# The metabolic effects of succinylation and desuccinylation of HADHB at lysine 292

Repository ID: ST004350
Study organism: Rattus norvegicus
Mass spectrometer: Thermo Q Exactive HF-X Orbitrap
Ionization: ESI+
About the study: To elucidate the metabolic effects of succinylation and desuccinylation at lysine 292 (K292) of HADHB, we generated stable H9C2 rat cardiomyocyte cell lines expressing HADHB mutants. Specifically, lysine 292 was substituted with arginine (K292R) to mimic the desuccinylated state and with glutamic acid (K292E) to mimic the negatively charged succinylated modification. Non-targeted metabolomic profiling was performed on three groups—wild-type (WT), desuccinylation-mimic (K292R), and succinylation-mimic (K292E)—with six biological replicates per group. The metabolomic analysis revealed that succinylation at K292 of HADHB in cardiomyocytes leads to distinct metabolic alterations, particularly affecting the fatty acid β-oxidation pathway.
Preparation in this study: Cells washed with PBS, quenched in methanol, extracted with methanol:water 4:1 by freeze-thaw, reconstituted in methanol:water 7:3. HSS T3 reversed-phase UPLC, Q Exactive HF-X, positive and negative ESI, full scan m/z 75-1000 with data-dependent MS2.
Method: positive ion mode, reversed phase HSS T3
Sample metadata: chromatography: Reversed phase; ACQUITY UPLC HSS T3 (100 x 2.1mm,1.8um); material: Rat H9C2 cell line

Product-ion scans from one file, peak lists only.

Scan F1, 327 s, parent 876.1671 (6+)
peaks:
  1145.6428: 90
  1153.9297: 76
  1295.6320: 85
  1340.0476: 86
  2750.4856: 100

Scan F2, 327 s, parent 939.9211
peaks:
  573.6549: 60
  687.2545: 100
  688.2614: 61
  727.5908: 61
  782.7019: 58

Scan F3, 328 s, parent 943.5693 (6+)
peaks:
  720.5839: 80
  769.0378: 77
  890.2537: 85
  980.4037: 78
  1060.7568: 77
  1120.6260: 80
  1229.6281: 78
  1252.1033: 81
  1584.6851: 77
  2610.9343: 77
  2710.5103: 89
  2720.0791: 78
  3453.8787: 100
  3963.1963: 78

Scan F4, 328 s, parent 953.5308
peaks:
  508.2080: 74
  526.3793: 100

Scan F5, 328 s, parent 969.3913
peaks:
  537.3738: 83
  681.8708: 100
  845.9818: 95

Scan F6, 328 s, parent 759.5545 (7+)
peaks:
  373.1898: 20
  387.1843: 100
  388.1928: 25
  624.5372: 19
  767.9629: 18
  803.4386: 18
  908.5232: 19
  2443.0464: 21

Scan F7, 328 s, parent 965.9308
peaks:
  416.2186: 100
  417.2231: 79
  440.2069: 89
  488.9126: 64
  604.9545: 60
  685.8641: 68

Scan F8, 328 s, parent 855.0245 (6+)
peaks:
  528.4858: 73
  613.3794: 79
  625.9637: 94
  3696.2563: 100

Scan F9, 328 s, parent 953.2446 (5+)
peaks:
  525.3695: 49
  526.3663: 100
  1375.4915: 36
  2845.9678: 38
  3635.5000: 46

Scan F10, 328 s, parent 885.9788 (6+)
peaks:
  387.1848: 100
  602.3276: 23
  652.7164: 31
  728.0546: 26
  875.4423: 29
  1131.3337: 27
  1380.8740: 29
  1962.7239: 28
  4463.2305: 27

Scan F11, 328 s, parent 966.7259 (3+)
peaks:
  199.0711: 66
  201.1251: 70
  212.1003: 61
  216.0954: 91
  223.1056: 79
  230.1137: 60
  248.1227: 100
  276.1325: 70
  301.0218: 96
  301.0554: 77
  301.1508: 64
  416.2186: 79
  432.4581: 59
  1729.3295: 65

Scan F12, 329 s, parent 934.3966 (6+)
peaks:
  625.6277: 64
  690.3401: 61
  1317.6361: 67
  1478.5289: 100

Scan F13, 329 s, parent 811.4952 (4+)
peaks:
  301.0443: 100
  410.0796: 38
  444.3003: 33
  680.4586: 33
  840.1219: 37

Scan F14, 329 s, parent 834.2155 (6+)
peaks:
  608.6935: 73
  649.5238: 100
  1074.8783: 100
  1090.1718: 97

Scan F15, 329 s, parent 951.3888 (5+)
peaks:
  348.0727: 22
  467.1096: 10
  525.3685: 100
  526.3793: 13
  542.7767: 11
  549.2550: 11
  1293.4320: 15
  2825.5422: 14

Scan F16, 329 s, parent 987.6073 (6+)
peaks:
  1258.1178: 95
  2131.0513: 87
  2515.1208: 86
  3572.5588: 98
  4205.7373: 94
  4967.7520: 94
  5186.3276: 100

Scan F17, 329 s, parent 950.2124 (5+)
peaks:
  348.0727: 34
  392.0807: 27
  472.0250: 24
  523.3587: 100

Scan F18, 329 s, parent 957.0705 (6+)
peaks:
  749.4121: 91
  1326.6676: 82
  3132.7795: 88
  3486.3557: 100
  4490.2402: 95

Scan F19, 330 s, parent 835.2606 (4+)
peaks:
  231.1251: 42
  262.9545: 39
  301.0274: 100
  587.1024: 44
  595.3898: 40
  813.4321: 47
  1015.4918: 45

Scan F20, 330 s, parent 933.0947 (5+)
peaks:
  426.2126: 72
  444.2299: 100
  514.2759: 55
  584.2723: 76
  693.6229: 67
  788.3742: 66
  950.4601: 65
  975.4792: 66
  1207.2122: 81
  1390.9543: 86

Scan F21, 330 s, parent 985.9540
peaks:
  981.4921: 100

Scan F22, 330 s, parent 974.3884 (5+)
peaks:
  348.0727: 34
  547.3541: 100
  548.3578: 31

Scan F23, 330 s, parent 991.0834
peaks:
  441.0509: 61
  444.2299: 79
  731.6317: 100
  756.1300: 74
  756.3756: 78
  809.4371: 71
  830.3787: 78

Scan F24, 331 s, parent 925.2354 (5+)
peaks:
  388.2010: 48
  499.3592: 100
  730.0833: 55
  985.8971: 68
  2971.0430: 67

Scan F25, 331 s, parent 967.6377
peaks:
  416.2095: 100
  429.1751: 38
  440.2168: 59
  625.3254: 37
  640.2766: 52
  739.3616: 67

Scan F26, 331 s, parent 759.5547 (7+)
peaks:
  373.1898: 30
  387.1830: 100
  388.1928: 28
  648.8845: 21

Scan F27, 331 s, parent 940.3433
peaks:
  455.2353: 44
  687.2545: 100
  913.4822: 53

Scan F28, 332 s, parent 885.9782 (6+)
peaks:
  373.0196: 22
  387.1848: 100

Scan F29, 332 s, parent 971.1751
peaks:
  1053.5249: 89
  1348.2474: 100
  1421.8086: 80
  1539.1660: 98
  3247.2590: 96

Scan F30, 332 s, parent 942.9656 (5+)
peaks:
  1295.6320: 84
  2352.1990: 100

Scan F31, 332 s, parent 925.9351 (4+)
peaks:
  277.2541: 40
  286.2230: 41
  301.0162: 84
  301.0555: 73
  383.6676: 45
  433.6674: 49
  438.9306: 47
  499.3592: 100
  1619.3754: 53

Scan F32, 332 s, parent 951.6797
peaks:
  525.3681: 100
  526.3793: 20
  833.3922: 13

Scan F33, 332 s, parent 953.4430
peaks:
  416.1366: 27
  418.3507: 28
  431.3500: 35
  481.7393: 27
  525.3695: 42
  526.3793: 100
  621.5156: 28

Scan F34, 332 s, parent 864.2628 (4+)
peaks:
  245.1292: 70
  301.0330: 100
  2914.8318: 38

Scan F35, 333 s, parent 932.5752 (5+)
peaks:
  324.2458: 79
  435.7984: 71
  473.6696: 77
  533.3182: 75
  663.4629: 88
  697.4431: 82
  731.1221: 90
  855.4375: 76
  1008.0983: 100
  1053.5249: 76
  1112.1370: 99
  1403.4003: 92
  4073.9387: 90

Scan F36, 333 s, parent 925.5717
peaks:
  499.3592: 100

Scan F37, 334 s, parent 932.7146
peaks:
  426.2126: 79
  444.2299: 100
  543.2928: 84
  590.2764: 61
  608.3068: 63
  608.8224: 81
  673.3314: 75
  775.8827: 69
  919.4987: 85

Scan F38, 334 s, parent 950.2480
peaks:
  407.8866: 28
  421.2964: 27
  523.3587: 100
  701.7736: 32

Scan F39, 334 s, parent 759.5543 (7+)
peaks:
  387.1860: 100
  388.1928: 25
  635.4000: 20
  654.9778: 19
  864.4794: 23
  865.1892: 29
  972.0215: 18
  4434.8779: 22

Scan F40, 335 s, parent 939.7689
peaks:
  464.1543: 100

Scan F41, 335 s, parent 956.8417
peaks:
  671.1609: 82
  724.3990: 100

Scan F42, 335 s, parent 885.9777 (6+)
peaks:
  382.8622: 43
  387.1848: 100
  523.2944: 49
  819.4172: 41
  896.1282: 43
  1001.1932: 42
  1037.8799: 42
  1981.3376: 48

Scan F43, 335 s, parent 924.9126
peaks:
  499.3592: 100

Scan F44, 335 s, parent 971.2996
peaks:
  808.3752: 100

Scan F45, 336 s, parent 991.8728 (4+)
peaks:
  274.1239: 59
  301.0274: 100
  526.9891: 54
  647.3436: 46
  1158.5302: 56
  1176.2129: 58
  1294.9314: 60

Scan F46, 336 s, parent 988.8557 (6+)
peaks:
  1651.4646: 83
  2435.0293: 96
  3451.7007: 100

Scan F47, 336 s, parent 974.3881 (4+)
peaks:
  301.0330: 49
  348.0727: 17
  529.6616: 16
  547.3517: 100
  548.3578: 18
  578.2548: 13
  723.2283: 15
  2494.9321: 16

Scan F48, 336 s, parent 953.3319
peaks:
  526.3793: 100

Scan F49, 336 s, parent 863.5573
peaks:
  411.7069: 100
  443.1965: 95
  455.2353: 99
  504.9886: 90

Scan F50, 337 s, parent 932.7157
peaks:
  476.2476: 97
  704.6764: 84
  756.3979: 100

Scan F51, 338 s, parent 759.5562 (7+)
peaks:
  387.1848: 100
  534.1787: 30
  638.5582: 29
  908.1999: 33
  1426.8867: 37
  2200.6147: 32
  2783.6104: 34

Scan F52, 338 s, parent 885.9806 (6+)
peaks:
  387.1848: 100
  537.4540: 32
  752.7487: 43
  1076.6206: 41
  1296.2329: 44
  2996.4121: 46

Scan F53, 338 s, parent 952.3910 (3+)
peaks:
  201.1251: 16
  216.0988: 18
  237.0649: 12
  261.1285: 29
  283.1447: 17
  301.0498: 29
  430.6392: 12
  525.3705: 100
  526.3792: 16
  1919.8470: 17

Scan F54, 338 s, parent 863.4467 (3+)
peaks:
  183.1491: 55
  184.0732: 67
  211.1452: 40
  217.1323: 48
  244.0983: 30
  244.1270: 36
  245.1292: 58
  264.2685: 85
  301.0386: 100
  352.9829: 38
  779.3978: 29
  1671.4565: 38

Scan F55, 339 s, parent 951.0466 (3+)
peaks:
  217.1358: 30
  226.1558: 41
  261.1285: 60
  301.0498: 70
  442.7961: 29
  478.2173: 25
  523.3586: 100
  524.3626: 36
  684.6508: 30
  1224.8743: 27
  2037.9062: 29

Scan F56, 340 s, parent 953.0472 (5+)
peaks:
  348.0727: 38
  451.9478: 41
  526.3793: 100
  527.3790: 54
  1022.5457: 56
  1180.4683: 47
  1184.8781: 39
  2198.6213: 47
  4531.5444: 54

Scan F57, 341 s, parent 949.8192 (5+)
peaks:
  421.2871: 20
  523.3550: 100
  524.3627: 28
  856.4052: 20
  1131.0479: 21

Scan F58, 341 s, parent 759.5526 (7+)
peaks:
  387.1850: 100
  865.5172: 21
  3763.2527: 21

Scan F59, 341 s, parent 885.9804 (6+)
peaks:
  387.1848: 100
  430.0450: 40
  3220.4109: 43

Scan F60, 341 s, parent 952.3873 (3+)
peaks:
  201.1251: 22
  213.0886: 21
  216.0954: 19
  261.1285: 48
  301.0386: 46
  440.2167: 23
  507.6427: 14
  525.3677: 100
  663.3528: 16
  778.4177: 15

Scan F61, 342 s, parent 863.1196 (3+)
peaks:
  183.1491: 39
  184.0732: 85
  188.3195: 25
  201.1220: 24
  211.1452: 27
  217.1323: 29
  245.1292: 40
  264.2685: 73
  301.0330: 100
  378.5244: 24
  803.5852: 24
  1288.0059: 25
  1351.7083: 28
  2573.6714: 31

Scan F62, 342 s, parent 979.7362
peaks:
  401.4982: 76
  829.0445: 100

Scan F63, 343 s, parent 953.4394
peaks:
  428.2984: 29
  525.3695: 39
  526.3793: 100
  527.3790: 44

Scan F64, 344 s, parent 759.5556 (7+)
peaks:
  378.8884: 28
  387.1857: 100
  531.9590: 47
  615.7837: 23
  1819.6479: 28
  2594.2581: 28

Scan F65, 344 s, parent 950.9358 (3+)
peaks:
  201.1220: 29
  216.0988: 42
  226.1558: 47
  229.1201: 38
  234.1225: 28
  240.1351: 26
  241.0806: 42
  283.1447: 29
  288.1561: 31
  301.0386: 81
  523.3586: 100
  524.3626: 29
  685.2859: 27
  1222.2095: 29

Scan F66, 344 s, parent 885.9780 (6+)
peaks:
  387.1848: 100
  700.5379: 45
  1110.9436: 41
  1143.6058: 53
  1538.9069: 47

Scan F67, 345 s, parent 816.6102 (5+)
peaks:
  301.0330: 20
  466.1142: 6
  645.8433: 6
  770.4362: 7
  816.6084: 100
  1427.6393: 7
  2719.3179: 7

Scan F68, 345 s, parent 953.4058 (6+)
peaks:
  427.1967: 20
  440.2168: 24
  525.3679: 100
  526.3793: 56
  763.4139: 21
  802.9743: 24
  906.0003: 20
  1048.8419: 19
  1353.4707: 23
  1353.8984: 21

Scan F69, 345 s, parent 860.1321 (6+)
peaks:
  861.6486: 100

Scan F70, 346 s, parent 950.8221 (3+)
peaks:
  201.1251: 45
  212.1036: 22
  216.0988: 38
  228.9936: 23
  261.1285: 34
  301.0218: 39
  301.0554: 28
  331.1161: 22
  414.2385: 21
  439.9392: 23
  523.3570: 100
  524.3626: 36
  854.7932: 25
  931.4365: 28

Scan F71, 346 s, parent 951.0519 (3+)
peaks:
  200.1397: 31
  211.1419: 23
  216.0988: 36
  241.0806: 32
  259.0930: 24
  261.1285: 47
  301.0218: 34
  348.0727: 32
  472.0139: 23
  510.1938: 22
  523.3610: 100
  737.1221: 22
  1154.2664: 27
  2468.5212: 23

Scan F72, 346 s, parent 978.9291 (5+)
peaks:
  438.5755: 84
  517.1550: 84
  1087.0486: 94
  1408.4363: 100
  1486.0029: 94
  1915.8801: 98

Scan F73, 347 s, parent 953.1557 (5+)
peaks:
  384.2491: 24
  525.3695: 35
  526.3829: 100
  3253.8242: 32

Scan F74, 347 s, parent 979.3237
peaks:
  454.4335: 100
  567.0313: 98

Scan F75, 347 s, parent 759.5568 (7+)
peaks:
  373.1898: 23
  387.1848: 100
  493.9295: 26
  531.9590: 54
  730.1469: 22
  1957.6000: 24
  4723.4346: 30

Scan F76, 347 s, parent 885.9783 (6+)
peaks:
  387.1848: 100
  404.5905: 34
  520.6317: 36
  656.8353: 43
  948.5129: 41
  1280.7423: 39
  1456.2633: 43
  1869.8252: 43

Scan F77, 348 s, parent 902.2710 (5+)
peaks:
  414.9544: 91
  1846.5233: 100

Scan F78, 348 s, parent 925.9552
peaks:
  460.2076: 27
  499.3592: 100
  877.4478: 27

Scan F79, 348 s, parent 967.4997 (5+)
peaks:
  341.3063: 50
  416.2186: 100
  422.2076: 49
  440.2069: 50
  587.2552: 51
  629.3398: 60
  1097.0825: 58
  2156.0874: 57
  2566.6780: 61
  3110.3130: 70
  4186.7700: 55

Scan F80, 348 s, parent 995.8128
peaks:
  887.6362: 100

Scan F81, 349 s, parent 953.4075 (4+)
peaks:
  261.1285: 24
  283.1447: 24
  301.0330: 66
  329.1457: 20
  348.0727: 38
  410.1777: 22
  423.3087: 20
  525.3654: 100
  526.3815: 98
  640.2766: 24
  706.1849: 21
  961.1182: 22
  1870.4329: 30
  3353.4890: 29

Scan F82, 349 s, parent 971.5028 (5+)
peaks:
  458.5376: 92
  509.4278: 89
  858.6967: 86
  1075.1809: 90
  1420.7731: 86
  1436.2482: 86
  1472.6873: 84
  1576.7241: 91
  2410.9587: 86
  2778.4150: 100
  3064.6414: 86
  3357.0359: 92
  4454.2812: 88
  4591.4028: 89

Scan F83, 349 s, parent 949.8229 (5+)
peaks:
  348.0727: 34
  523.3604: 100
  524.3497: 22
  1092.0289: 21
  3807.5046: 22

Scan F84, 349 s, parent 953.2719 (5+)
peaks:
  348.0727: 40
  399.5534: 26
  525.3695: 44
  526.3793: 100
  527.3790: 36
  1097.2385: 34
  1564.4298: 29

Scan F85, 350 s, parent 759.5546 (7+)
peaks:
  387.1848: 100
  396.2221: 31
  531.9590: 46
  965.9664: 32
  1562.2401: 27
  1829.6045: 28

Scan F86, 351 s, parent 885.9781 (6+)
peaks:
  387.1848: 100
  479.2406: 50
  595.2651: 50
  1169.1431: 55
  1520.8564: 52
  4192.3008: 57

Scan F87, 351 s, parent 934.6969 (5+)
peaks:
  392.8235: 70
  507.7655: 62
  919.1695: 74
  1210.7772: 72
  1306.1591: 100
  2093.8438: 79
  2729.3928: 80

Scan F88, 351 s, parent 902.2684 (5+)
peaks:
  335.0642: 86
  551.1947: 79
  617.9548: 85
  670.7505: 86
  731.9292: 92
  967.9354: 83
  1378.6183: 88
  1670.8701: 80
  2178.8354: 89
  3744.2424: 100

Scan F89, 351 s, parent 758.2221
peaks:
  60.0816: 4
  86.0971: 23
  124.9995: 12
  184.0731: 100

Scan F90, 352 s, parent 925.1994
peaks:
  471.6069: 21
  499.3582: 100
  586.9955: 22

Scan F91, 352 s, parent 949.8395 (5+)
peaks:
  348.0727: 26
  421.2871: 11
  448.2473: 13
  451.2576: 12
  523.3607: 100
  583.1671: 12
  831.6902: 12
  1009.5085: 15
  1739.0203: 13
